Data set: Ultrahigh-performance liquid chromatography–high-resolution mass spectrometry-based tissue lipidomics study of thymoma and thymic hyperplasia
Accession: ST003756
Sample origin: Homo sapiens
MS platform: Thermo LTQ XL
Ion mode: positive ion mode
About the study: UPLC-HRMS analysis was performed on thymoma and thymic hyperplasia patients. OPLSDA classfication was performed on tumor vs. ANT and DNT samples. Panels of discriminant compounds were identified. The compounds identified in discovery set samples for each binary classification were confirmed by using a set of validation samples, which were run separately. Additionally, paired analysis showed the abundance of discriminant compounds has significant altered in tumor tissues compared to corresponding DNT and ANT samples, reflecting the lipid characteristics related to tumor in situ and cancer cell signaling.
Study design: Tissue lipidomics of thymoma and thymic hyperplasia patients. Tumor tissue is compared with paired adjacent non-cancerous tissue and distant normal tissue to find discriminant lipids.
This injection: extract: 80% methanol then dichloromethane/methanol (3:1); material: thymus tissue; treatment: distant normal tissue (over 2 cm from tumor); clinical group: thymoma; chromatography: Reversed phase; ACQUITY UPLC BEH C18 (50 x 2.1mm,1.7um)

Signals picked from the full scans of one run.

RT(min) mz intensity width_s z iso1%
2.54 102.127 2.8e5 8 - -
2.58 113.107 7.8e4 6 - -
2.61 102.127 2.6e5 7 - -
2.65 100.075 1.4e5 43 - -
2.65 177.033 1.0e5 29 - -
2.69 113.107 7.9e4 17 - -
2.71 102.127 2.5e5 8 - -
2.71 240.268 7.2e4 31 1 8
2.73 174.160 7.2e4 16 - -
2.74 118.086 8.9e4 11 - -
2.74 104.106 8.7e4 22 - -
2.76 102.127 2.6e5 3 - -
2.82 102.127 2.6e5 15 - -
2.82 118.086 7.9e4 11 - -
2.89 132.101 8.3e4 6 - -
2.91 675.675 1.9e5 8 1 43
2.93 338.341 2.1e5 9 1 20
2.93 484.471 1.1e5 9 1 20
2.95 132.101 7.6e4 9 - -
3.01 102.127 2.3e5 4 - -
3.04 113.107 7.3e4 9 - -
3.10 102.127 2.7e5 11 - -
3.14 102.127 2.6e5 6 - -
3.14 177.033 1.1e5 13 - -
3.14 118.086 8.5e4 17 - -
3.16 132.101 8.4e4 13 1 4
3.16 104.106 6.8e4 33 - -
3.18 113.107 8.0e4 19 - -
3.21 113.107 8.4e4 8 - -
3.27 102.127 2.7e5 9 - -
3.31 102.127 2.7e5 11 - -
3.35 536.502 8.9e4 10 1 25
3.36 118.086 8.8e4 18 - -
3.38 516.424 8.4e5 11 1 31
3.38 488.393 2.9e5 10 1 25
3.40 102.127 2.6e5 6 - -
3.48 102.127 2.8e5 5 - -
3.50 132.101 8.3e4 5 - -
3.50 115.122 6.9e4 8 - -
3.51 102.127 2.9e5 7 - -
3.53 113.107 8.4e4 18 1 5
3.55 174.160 8.3e4 28 - -
3.57 462.393 7.2e4 9 1 16
3.61 102.127 2.6e5 6 - -
3.67 102.127 3.0e5 8 - -
3.67 177.033 1.1e5 20 - -
3.67 132.101 8.6e4 8 - -
3.67 612.162 6.9e4 13 1 32
3.70 240.268 9.8e4 9 1 11
3.76 113.107 7.3e4 11 - -
3.84 102.127 2.6e5 5 - -
3.95 102.127 3.0e5 9 - -
3.95 118.086 8.8e4 9 - -
4.01 698.498 1.4e5 8 1 33
4.03 132.101 8.2e4 23 - -
4.05 102.127 3.0e5 9 - -
4.05 177.033 1.1e5 16 - -
4.05 118.086 9.0e4 8 - -
4.05 113.107 8.4e4 8 - -
4.05 174.160 8.3e4 17 - -
4.14 448.390 1.1e5 9 1 20
4.16 177.033 1.1e5 26 - -
4.16 492.439 8.2e4 9 1 16
4.18 429.372 4.3e5 9 1 30
4.18 118.086 8.4e4 9 - -
4.18 174.160 8.0e4 24 - -
4.25 476.409 6.5e5 8 1 32
4.25 431.351 3.8e5 8 1 27
4.25 132.101 7.8e4 20 - -
4.27 102.127 3.0e5 20 - -
4.31 102.127 2.9e5 4 - -
4.34 118.085 8.8e4 3 - -
4.34 113.107 7.4e4 4 - -
4.36 118.085 8.3e4 14 - -
4.40 113.107 7.6e4 7 - -
4.42 512.502 1.6e6 10 1 35
4.42 102.127 2.9e5 5 - -
4.45 102.127 3.1e5 4 - -
4.47 121.122 7.8e4 7 - -
4.49 102.127 3.0e5 4 - -
4.53 538.518 2.3e5 9 1 33
4.56 102.127 3.2e5 11 - -
4.56 462.145 2.1e5 12 1 27
4.56 145.169 7.1e4 26 - -
4.58 177.033 1.1e5 12 - -
4.58 174.160 8.5e4 7 - -
4.66 118.086 9.0e4 16 - -
4.66 113.107 7.7e4 18 - -
4.77 102.127 3.1e5 6 - -
4.79 544.456 1.4e6 10 1 35
4.79 516.424 5.5e5 9 1 29
4.85 118.086 8.5e4 12 - -
4.85 145.169 7.0e4 15 - -
4.90 132.101 7.9e4 24 - -
4.96 177.033 1.1e5 15 - -
4.96 174.160 8.3e4 12 - -
5.01 102.127 3.2e5 15 - -
5.05 121.122 8.3e4 15 - -
5.07 132.101 7.7e4 25 - -
5.11 102.127 3.3e5 12 - -
5.15 118.086 9.2e4 18 - -
5.15 145.169 7.1e4 9 - -
5.20 118.086 8.8e4 8 - -
5.20 113.107 7.5e4 21 - -
5.28 102.127 3.1e5 6 - -
5.33 726.528 7.8e4 7 1 33
5.39 102.127 3.0e5 6 - -
5.43 102.127 3.2e5 6 - -
5.43 369.351 7.6e4 4 1 18
5.43 145.169 7.4e4 34 - -
5.45 536.502 1.9e5 9 1 32
5.48 102.127 3.4e5 6 - -
5.48 177.033 1.2e5 36 - -
5.53 102.127 3.3e5 5 - -
5.55 118.086 9.5e4 29 - -
5.57 715.551 8.4e4 7 2 78
5.57 113.107 7.6e4 36 - -
5.58 703.575 2.1e6 11 1 44
5.58 685.563 1.5e6 12 1 41
5.58 102.127 3.3e5 18 - -
5.62 102.127 3.2e5 3 - -
5.65 121.122 1.0e5 21 - -
5.70 369.351 7.8e4 7 1 17
5.83 121.122 9.0e4 19 - -
5.86 102.127 3.0e5 8 - -
5.92 540.533 1.5e6 10 1 39
5.96 102.127 3.1e5 12 - -
5.96 113.107 7.2e4 64 - -
6.08 536.164 1.5e6 13 1 51
6.08 102.127 3.1e5 4 - -
6.12 132.101 8.2e4 19 - -
6.15 240.268 5.0e5 11 1 17
6.15 283.299 1.7e5 11 1 18
6.17 241.252 1.6e5 11 1 13
6.17 174.160 8.7e4 106 - -
6.23 132.101 8.4e4 32 - -
6.25 572.487 5.2e5 11 1 35
6.25 544.455 2.0e5 10 1 24
6.25 118.086 8.6e4 8 - -
6.30 177.033 1.1e5 16 - -
6.37 118.086 8.7e4 9 - -
6.39 102.127 3.2e5 22 - -
6.47 145.169 7.7e4 57 - -
6.47 444.331 7.4e4 9 1 17
6.51 102.127 3.0e5 4 - -
6.62 703.575 2.8e6 13 1 45
6.62 121.122 9.3e4 10 1 5
6.63 118.086 8.3e4 8 - -
6.76 102.127 3.0e5 7 - -
6.82 102.127 3.2e5 6 - -
6.84 782.569 2.9e5 11 1 40
6.85 102.127 3.1e5 7 - -
6.89 118.086 8.7e4 6 - -
6.91 102.127 3.4e5 12 - -
6.93 177.033 1.1e5 8 - -
6.95 538.518 6.1e5 11 1 36
6.95 118.086 8.7e4 7 1 5
6.95 145.169 7.5e4 29 - -
7.04 121.122 8.6e4 8 - -
7.06 102.127 3.1e5 7 - -
7.17 758.569 1.8e6 14 1 47
7.28 784.584 2.0e5 11 1 36
7.32 102.127 3.3e5 8 - -
7.41 705.590 4.8e5 14 1 40
7.41 632.523 1.4e5 11 1 27
7.41 660.555 1.3e5 11 1 27
7.41 177.033 1.1e5 31 - -
7.41 121.122 9.2e4 20 - -
7.43 102.127 3.1e5 7 - -
7.43 731.605 1.6e5 18 1 32
7.43 713.594 9.2e4 17 - -
7.52 118.086 9.2e4 20 - -
7.52 904.590 8.8e4 10 1 41
7.54 102.127 3.3e5 12 - -
7.54 177.033 1.0e5 7 - -
7.54 174.160 8.7e4 56 - -
7.54 113.107 6.9e4 19 - -
7.65 102.127 3.3e5 15 - -
7.73 102.127 3.3e5 5 - -
7.78 145.169 7.9e4 40 - -
7.78 113.107 7.5e4 21 - -
7.80 118.086 9.2e4 22 - -
7.89 102.127 3.4e5 8 - -
7.93 102.127 3.3e5 4 - -
7.93 174.160 8.5e4 12 - -
7.93 132.101 7.8e4 9 - -
7.95 610.184 2.1e6 13 1 58
7.95 568.565 5.4e5 13 1 37
7.98 121.122 9.3e4 14 - -
8.02 145.169 7.5e4 9 - -
8.07 102.127 3.2e5 4 - -
8.11 102.127 3.4e5 6 - -
8.15 177.033 1.0e5 7 - -
8.15 118.086 8.9e4 8 - -
8.17 788.542 7.6e4 18 1 32
8.20 132.101 7.8e4 8 - -
8.22 102.127 3.4e5 20 - -
8.22 177.033 1.1e5 15 - -
8.22 145.169 7.3e4 10 - -
8.24 118.086 9.2e4 6 - -
8.30 113.107 7.1e4 25 - -
8.34 121.122 9.8e4 11 - -
8.34 118.086 8.3e4 4 - -
8.37 268.300 8.3e4 13 1 11
8.41 118.086 9.2e4 12 - -
8.43 121.122 1.0e5 11 - -
8.44 708.511 1.9e6 14 1 48
8.44 680.480 6.8e5 14 1 45
8.44 736.542 1.5e5 14 1 37
8.48 582.508 6.8e4 11 1 20
8.50 744.589 8.4e4 14 1 36
8.53 102.127 3.1e5 9 - -
8.53 658.540 1.4e5 13 1 34
8.53 686.570 1.2e5 13 1 33
8.59 118.086 8.9e4 10 - -
8.59 132.101 7.9e4 14 - -
8.61 177.033 1.1e5 20 - -
8.61 712.586 9.3e4 11 1 38
8.61 684.555 8.6e4 12 1 39
8.62 102.127 3.1e5 6 - -
8.68 102.127 3.3e5 10 - -
8.72 118.086 8.3e4 8 - -
8.72 132.101 7.7e4 6 - -
8.73 121.122 9.5e4 19 - -
8.75 538.518 9.1e4 12 1 25
8.75 118.086 8.2e4 4 - -
8.79 102.127 3.0e5 6 - -
8.81 608.524 1.2e5 22 1 31
8.81 636.555 1.1e5 21 - -
8.85 734.569 7.9e5 17 1 44
8.86 731.606 1.1e6 17 1 46
8.86 118.086 9.1e4 10 - -
8.92 102.127 3.0e5 6 - -
8.95 121.122 1.1e5 5 - -
8.99 760.585 1.9e6 17 1 46
9.04 810.601 3.0e5 14 1 44
9.06 102.127 2.7e5 6 - -
9.10 634.540 1.7e6 14 1 42
9.10 662.571 1.1e6 16 1 44
9.10 102.127 2.8e5 4 - -
9.11 121.122 1.0e5 14 - -
9.11 118.086 8.7e4 13 - -
9.13 102.127 2.8e5 4 - -
9.20 550.554 1.4e5 13 1 31
9.20 132.101 7.9e4 56 - -
9.22 118.086 9.4e4 12 - -
9.22 145.169 7.6e4 41 - -
9.27 566.549 1.5e5 14 1 33
9.31 102.127 3.5e5 13 - -
9.44 102.127 3.3e5 4 - -
9.44 177.033 1.0e5 11 - -
9.48 102.127 3.2e5 4 - -
9.50 177.033 9.9e4 4 - -
9.50 121.122 9.5e4 11 - -
9.50 145.169 7.6e4 10 - -
9.52 786.600 9.9e5 18 1 49
9.52 118.086 8.8e4 4 - -
9.59 177.033 1.1e5 6 - -
9.61 102.127 3.4e5 10 - -
9.61 121.122 9.7e4 9 - -
9.61 118.086 9.2e4 11 - -
9.63 174.160 8.7e4 8 - -
9.68 768.552 1.1e5 12 1 35
9.68 660.554 8.9e4 13 1 29
9.70 102.127 3.3e5 4 - -
9.70 177.033 1.1e5 22 - -
9.70 688.586 1.0e5 13 1 32
9.72 118.086 9.3e4 17 - -
9.76 121.122 1.0e5 8 - -
9.79 174.160 8.8e4 13 - -
9.89 102.127 3.5e5 13 - -
9.91 733.620 9.8e4 15 1 31
9.91 132.101 7.9e4 26 - -
9.98 102.127 3.5e5 6 - -
10.02 113.107 6.7e4 28 - -
10.04 118.086 9.3e4 15 - -
10.08 102.127 3.5e5 15 - -
10.15 712.233 1.9e5 14 1 53
10.17 684.203 2.2e6 16 1 66
10.20 121.122 9.3e4 16 - -
10.28 102.127 3.3e5 7 - -
10.31 145.169 7.7e4 26 - -
10.33 102.127 3.5e5 10 - -
10.35 121.122 9.3e4 10 - -
10.42 177.033 1.1e5 24 - -
10.42 121.122 1.0e5 8 - -
10.42 118.086 8.7e4 7 - -
10.44 102.127 3.2e5 7 - -
10.50 102.127 3.4e5 7 - -
10.52 132.101 7.8e4 15 - -
10.54 174.160 8.8e4 30 - -
10.57 662.570 7.8e4 13 1 31
10.59 102.127 3.4e5 6 - -
10.63 746.604 8.5e4 19 1 33
10.67 102.127 3.1e5 4 - -
10.69 596.596 3.8e5 17 1 36
10.69 121.122 9.6e4 21 - -
10.70 102.127 3.3e5 7 - -
10.70 688.586 2.5e5 18 1 41
10.70 660.555 2.3e5 17 1 40
10.70 118.086 9.0e4 16 - -
10.74 177.033 1.0e5 6 - -
10.80 102.127 3.5e5 7 - -
10.80 714.602 1.4e5 16 1 36
10.80 686.571 1.2e5 16 1 32
10.82 102.127 3.5e5 3 - -
10.85 121.122 1.0e5 10 - -
10.85 174.160 9.2e4 30 - -
10.87 102.127 3.5e5 3 - -
10.89 118.086 9.1e4 15 - -
10.93 113.107 6.9e4 28 - -
10.95 102.127 3.6e5 13 - -
10.97 118.086 9.2e4 3 - -
10.97 132.101 8.0e4 18 - -
10.98 102.127 3.1e5 5 - -
11.02 177.033 1.0e5 6 - -
11.04 550.554 2.3e5 17 1 36
11.04 595.612 8.4e4 13 1 27
11.10 118.086 8.8e4 8 - -
11.13 102.127 3.2e5 12 - -
11.15 177.033 1.1e5 6 - -
11.24 121.122 1.0e5 8 - -
11.26 610.540 1.4e6 17 1 41
11.26 638.569 8.0e5 22 1 39
11.26 118.086 8.4e4 12 - -
11.37 102.127 2.7e5 9 - -
11.41 636.556 2.5e6 16 1 44
11.41 102.127 2.6e5 6 - -
11.41 121.122 1.1e5 9 - -
11.42 664.587 1.2e6 21 1 45
11.49 102.127 3.0e5 4 - -
11.51 102.127 2.9e5 3 - -
11.53 118.086 9.0e4 14 - -
11.55 102.127 3.0e5 7 - -
11.58 132.101 7.8e4 7 - -
11.60 177.033 1.1e5 37 - -
11.62 102.127 3.3e5 4 - -
11.62 121.122 9.8e4 17 - -
11.70 102.127 3.3e5 6 - -
11.75 759.637 3.7e5 21 1 44
11.77 102.127 3.2e5 6 - -
11.77 118.086 9.2e4 10 - -
11.77 132.101 7.7e4 6 - -
11.85 102.127 3.5e5 11 - -
11.86 788.616 3.9e5 21 1 45
11.88 811.668 2.2e5 21 1 42
11.92 177.033 1.0e5 19 - -
11.96 118.086 9.4e4 18 - -
12.01 785.652 1.4e5 20 1 35
12.03 121.122 1.0e5 8 - -
12.07 102.127 3.3e5 6 - -
12.09 132.101 7.9e4 15 - -
12.11 102.127 3.5e5 6 - -
12.11 578.586 2.1e5 17 1 34
12.14 132.101 7.8e4 8 - -
12.14 662.570 7.7e4 17 1 30
12.16 690.601 9.7e4 17 1 31
12.16 118.086 8.3e4 8 - -
12.18 102.127 3.3e5 6 - -
12.20 102.127 3.4e5 5 - -
12.26 174.160 9.3e4 9 - -
12.26 118.086 9.3e4 9 - -
12.26 145.169 7.5e4 29 - -
12.30 102.127 3.7e5 11 - -
12.30 177.033 1.1e5 6 - -
12.31 118.086 8.9e4 8 - -
12.39 102.127 3.6e5 5 - -
12.47 102.127 3.6e5 8 - -
12.50 174.160 9.1e4 23 - -
12.54 102.127 3.6e5 5 - -
12.54 113.107 6.8e4 16 - -
12.58 177.033 1.1e5 25 - -
12.62 813.683 1.1e5 23 1 37
12.62 118.085 9.2e4 10 - -
12.66 102.127 3.7e5 10 - -
12.73 121.122 9.8e4 16 - -
12.77 113.107 6.9e4 15 - -
12.79 102.127 3.5e5 6 - -
12.83 102.127 3.6e5 14 - -
12.86 118.085 9.5e4 14 - -
12.94 177.033 1.0e5 22 - -
13.02 121.122 1.1e5 6 - -
13.05 132.101 7.7e4 16 - -
13.07 102.127 3.5e5 6 - -
13.09 145.169 7.7e4 30 - -
13.11 102.127 3.7e5 8 - -
13.15 102.127 3.5e5 6 - -
13.19 118.085 8.8e4 22 - -
13.19 145.169 8.2e4 17 - -
13.26 102.127 3.6e5 9 - -
13.37 102.127 3.6e5 9 - -
13.37 121.122 1.1e5 29 - -
13.39 758.221 1.1e6 21 1 73
13.39 786.251 1.2e5 17 1 63
13.39 118.085 9.0e4 11 - -
13.39 145.169 7.7e4 6 - -
13.49 145.169 7.4e4 7 - -
13.52 102.127 3.5e5 11 - -
13.52 132.101 7.5e4 3 - -
13.54 118.086 8.5e4 9 - -
